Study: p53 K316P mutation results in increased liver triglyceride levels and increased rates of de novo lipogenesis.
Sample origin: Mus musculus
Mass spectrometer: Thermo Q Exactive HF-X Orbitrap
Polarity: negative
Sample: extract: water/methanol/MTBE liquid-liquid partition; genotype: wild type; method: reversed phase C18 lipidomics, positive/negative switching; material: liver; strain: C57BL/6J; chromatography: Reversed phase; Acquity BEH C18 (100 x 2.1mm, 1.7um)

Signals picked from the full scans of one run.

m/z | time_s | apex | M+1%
740.0134 | 848 | 1.2e6 | 50
976.8368 | 848 | 5.8e5 | 82
752.5195 | 848 | 4.7e5 | 91
949.7517 | 848 | 4.7e5 | 60
1166.3729 | 848 | 2.9e5 | 120
1145.7409 | 848 | 2.7e5 | 63
1141.3673 | 848 | 2.5e5 | 69
433.0108 | 848 | 1.3e5 | -
355.0201 | 848 | 1.3e5 | -
409.3118 | 848 | 1.2e5 | -
864.5156 | 848 | 1.2e5 | -
861.6070 | 848 | 1.2e5 | -
431.0132 | 848 | 1.1e5 | -
878.5948 | 848 | 1.1e5 | -
337.0099 | 848 | 9.1e4 | -
443.0136 | 848 | 8.9e4 | -
449.0230 | 848 | 8.7e4 | -
1506.0431 | 849 | 1.1e6 | 104
1179.8839 | 849 | 3.0e5 | 56
1153.3658 | 849 | 2.9e5 | 125
1375.9671 | 849 | 1.9e5 | 72
216.9892 | 849 | 1.9e5 | -
1180.3904 | 849 | 1.8e5 | 95
298.9935 | 849 | 1.7e5 | -
401.0044 | 849 | 1.5e5 | -
399.0070 | 849 | 1.5e5 | -
1192.8942 | 849 | 1.4e5 | 100
383.0139 | 849 | 1.3e5 | -
711.9817 | 849 | 1.2e5 | -
427.0013 | 849 | 1.2e5 | -
479.0334 | 849 | 1.2e5 | -
543.0279 | 849 | 1.2e5 | -
862.5260 | 849 | 1.2e5 | -
487.0016 | 849 | 1.1e5 | -
290.9872 | 849 | 1.1e5 | -
429.0363 | 849 | 9.9e4 | -
832.6653 | 849 | 9.6e4 | -
483.0454 | 849 | 8.7e4 | -
475.0393 | 849 | 8.6e4 | -
513.0362 | 849 | 8.5e4 | -
476.9988 | 849 | 7.8e4 | -
252.9904 | 849 | 7.3e4 | -
862.6293 | 851 | 3.2e5 | -
347.0129 | 851 | 1.5e5 | -
963.6344 | 851 | 1.4e5 | -
513.0176 | 851 | 1.3e5 | -
425.0233 | 851 | 1.2e5 | -
597.0189 | 851 | 1.2e5 | -
337.0295 | 851 | 1.2e5 | -
499.0208 | 851 | 1.2e5 | -
401.0221 | 851 | 1.1e5 | -
495.0269 | 851 | 1.1e5 | -
503.0145 | 851 | 1.1e5 | -
480.9919 | 851 | 9.7e4 | -
1502.0095 | 852 | 8.1e5 | 80
763.5132 | 852 | 2.5e5 | -
377.0861 | 852 | 1.8e5 | -
1466.9591 | 852 | 1.5e5 | -
297.2439 | 852 | 1.4e5 | -
1543.9795 | 852 | 1.3e5 | -
439.0016 | 852 | 1.3e5 | -
377.0047 | 852 | 1.2e5 | -
475.0012 | 852 | 1.2e5 | -
1496.9685 | 852 | 1.2e5 | -
511.0203 | 852 | 1.2e5 | -
411.0070 | 852 | 1.1e5 | -
502.9956 | 852 | 9.9e4 | -
283.2648 | 852 | 9.2e4 | -
270.9817 | 852 | 8.5e4 | -
473.0236 | 852 | 8.4e4 | -
335.0134 | 852 | 7.7e4 | -
1469.9470 | 853 | 4.9e5 | 108
1517.9680 | 853 | 3.2e5 | 72
1491.9545 | 853 | 2.1e5 | 143
1529.0281 | 853 | 1.8e5 | -
527.0143 | 853 | 1.2e5 | -
567.0076 | 853 | 1.0e5 | -
470.9890 | 853 | 1.0e5 | -
543.0088 | 853 | 1.0e5 | -
529.3061 | 853 | 9.6e4 | -
328.9846 | 853 | 9.4e4 | -
365.0230 | 853 | 7.8e4 | -
423.0265 | 853 | 7.4e4 | -
1121.9220 | 855 | 8.0e5 | 70
1061.9014 | 855 | 2.8e5 | 40
302.2057 | 855 | 1.9e5 | -
744.5552 | 855 | 1.8e5 | -
1085.8771 | 855 | 1.7e5 | 103
204.9891 | 855 | 1.6e5 | -
1541.9621 | 855 | 1.6e5 | -
302.2219 | 855 | 1.5e5 | -
296.9971 | 855 | 1.4e5 | -
501.0364 | 855 | 1.4e5 | -
380.9974 | 855 | 1.3e5 | -
397.0105 | 855 | 1.2e5 | -
299.2596 | 855 | 1.2e5 | -
524.9982 | 855 | 1.1e5 | -
489.0167 | 855 | 1.1e5 | -
783.5015 | 855 | 1.1e5 | -
463.0212 | 855 | 1.0e5 | -
